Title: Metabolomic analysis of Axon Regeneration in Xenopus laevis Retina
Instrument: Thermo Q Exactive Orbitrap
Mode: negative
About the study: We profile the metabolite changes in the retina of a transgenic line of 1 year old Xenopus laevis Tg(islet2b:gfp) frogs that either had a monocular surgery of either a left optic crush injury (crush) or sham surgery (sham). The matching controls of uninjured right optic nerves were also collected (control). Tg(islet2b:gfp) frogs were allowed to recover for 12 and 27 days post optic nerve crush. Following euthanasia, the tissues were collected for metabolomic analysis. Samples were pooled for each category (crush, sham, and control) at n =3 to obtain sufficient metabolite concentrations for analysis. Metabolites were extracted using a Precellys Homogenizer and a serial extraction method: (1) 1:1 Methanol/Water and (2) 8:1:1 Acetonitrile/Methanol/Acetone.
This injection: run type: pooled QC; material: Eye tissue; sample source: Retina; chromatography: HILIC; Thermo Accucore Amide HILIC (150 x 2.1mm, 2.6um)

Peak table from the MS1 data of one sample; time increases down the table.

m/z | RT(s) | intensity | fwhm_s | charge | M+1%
266.798 | 8 | 8.2e3 | 16 | - | -
172.867 | 9 | 1.1e5 | 10 | - | -
146.965 | 9 | 1.0e5 | 13 | - | -
316.948 | 9 | 9.7e4 | 6 | - | -
234.761 | 9 | 9.5e4 | 8 | - | -
325.184 | 9 | 8.9e4 | 5 | - | -
134.861 | 9 | 8.8e4 | 9 | - | -
182.896 | 9 | 7.3e4 | 5 | 1 | 20
148.006 | 9 | 7.1e4 | 6 | - | -
135.970 | 9 | 6.1e4 | 12 | - | -
179.902 | 9 | 5.9e4 | 7 | - | -
158.846 | 9 | 5.7e4 | 7 | - | -
336.859 | 9 | 5.7e4 | 7 | - | -
152.924 | 9 | 5.4e4 | 4 | - | -
134.868 | 9 | 5.1e4 | 9 | - | -
192.928 | 9 | 5.0e4 | 10 | - | -
136.909 | 9 | 4.6e4 | 7 | - | -
196.946 | 9 | 4.6e4 | 8 | - | -
339.200 | 9 | 4.4e4 | 8 | - | -
188.932 | 9 | 4.4e4 | 9 | - | -
384.935 | 9 | 3.6e4 | 9 | - | -
158.978 | 9 | 3.5e4 | 12 | - | -
197.963 | 9 | 3.5e4 | 8 | - | -
119.946 | 9 | 3.2e4 | 8 | - | -
126.880 | 9 | 2.9e4 | 9 | - | -
311.169 | 9 | 2.7e4 | 10 | - | -
383.157 | 9 | 2.6e4 | 6 | - | -
277.131 | 9 | 2.5e4 | 16 | - | -
128.877 | 9 | 2.3e4 | 5 | - | -
134.906 | 9 | 2.3e4 | 12 | - | -
110.933 | 9 | 1.9e4 | 17 | - | -
169.873 | 9 | 1.8e4 | 10 | - | -
159.878 | 9 | 1.7e4 | 10 | - | -
135.019 | 9 | 1.7e4 | 10 | - | -
132.908 | 9 | 1.6e4 | 12 | - | -
263.115 | 9 | 1.4e4 | 12 | - | -
87.719 | 10 | 2.0e4 | 12 | - | -
345.183 | 12 | 1.0e5 | 10 | 1 | 19
191.000 | 12 | 1.0e5 | 4 | - | -
248.802 | 12 | 9.0e4 | 4 | - | -
336.078 | 12 | 8.8e4 | 4 | 1 | 23
381.160 | 12 | 8.7e4 | 4 | - | -
68.994 | 12 | 7.9e4 | 14 | - | -
156.056 | 12 | 6.3e4 | 4 | - | -
260.140 | 12 | 6.1e4 | 4 | - | -
232.109 | 12 | 5.8e4 | 4 | - | -
229.791 | 12 | 5.8e4 | 7 | - | -
158.870 | 12 | 5.7e4 | 17 | - | -
246.125 | 12 | 5.4e4 | 10 | - | -
316.726 | 12 | 5.3e4 | 4 | - | -
127.896 | 12 | 5.3e4 | 4 | - | -
186.001 | 12 | 5.0e4 | 7 | - | -
231.829 | 12 | 4.9e4 | 4 | - | -
300.097 | 12 | 4.8e4 | 12 | - | -
108.934 | 12 | 4.8e4 | 4 | - | -
160.843 | 12 | 4.6e4 | 7 | - | -
139.896 | 12 | 4.5e4 | 10 | - | -
191.854 | 12 | 4.4e4 | 15 | - | -
312.973 | 12 | 4.2e4 | 18 | - | -
328.128 | 12 | 4.2e4 | 12 | - | -
180.812 | 12 | 4.1e4 | 14 | - | -
418.081 | 12 | 4.0e4 | 4 | - | -
308.964 | 12 | 4.0e4 | 9 | - | -
250.111 | 12 | 3.7e4 | 12 | - | -
233.827 | 12 | 3.6e4 | 12 | - | -
193.815 | 12 | 3.6e4 | 4 | - | -
156.876 | 12 | 3.5e4 | 13 | - | -
118.003 | 12 | 3.3e4 | 16 | - | -
231.931 | 12 | 3.2e4 | 9 | - | -
231.071 | 12 | 3.2e4 | 7 | - | -
148.905 | 12 | 3.2e4 | 17 | - | -
114.989 | 12 | 3.0e4 | 12 | - | -
100.903 | 12 | 2.9e4 | 12 | - | -
269.746 | 12 | 2.7e4 | 13 | - | -
228.994 | 12 | 2.7e4 | 6 | - | -
314.112 | 12 | 2.7e4 | 9 | - | -
161.864 | 12 | 2.5e4 | 13 | - | -
196.852 | 12 | 2.4e4 | 8 | - | -
219.090 | 12 | 2.4e4 | 8 | - | -
350.007 | 12 | 2.4e4 | 10 | - | -
250.800 | 12 | 2.3e4 | 5 | - | -
287.151 | 12 | 2.3e4 | 7 | - | -
222.080 | 12 | 2.3e4 | 17 | - | -
191.902 | 12 | 2.3e4 | 8 | - | -
214.832 | 12 | 2.1e4 | 5 | - | -
181.899 | 12 | 2.0e4 | 13 | - | -
249.099 | 12 | 2.0e4 | 10 | - | -
180.923 | 12 | 2.0e4 | 12 | - | -
162.865 | 12 | 2.0e4 | 16 | - | -
200.913 | 12 | 2.0e4 | 12 | - | -
225.897 | 12 | 1.9e4 | 6 | - | -
287.078 | 12 | 1.8e4 | 10 | - | -
268.796 | 12 | 1.3e4 | 6 | - | -
433.236 | 12 | 1.3e4 | 10 | - | -
228.829 | 12 | 1.2e4 | 5 | - | -
252.109 | 12 | 1.2e4 | 14 | - | -
318.724 | 12 | 9.0e3 | 9 | - | -
595.325 | 13 | 1.2e4 | 13 | - | -
162.902 | 13 | 1.2e4 | 15 | - | -
226.801 | 15 | 1.4e4 | 6 | - | -
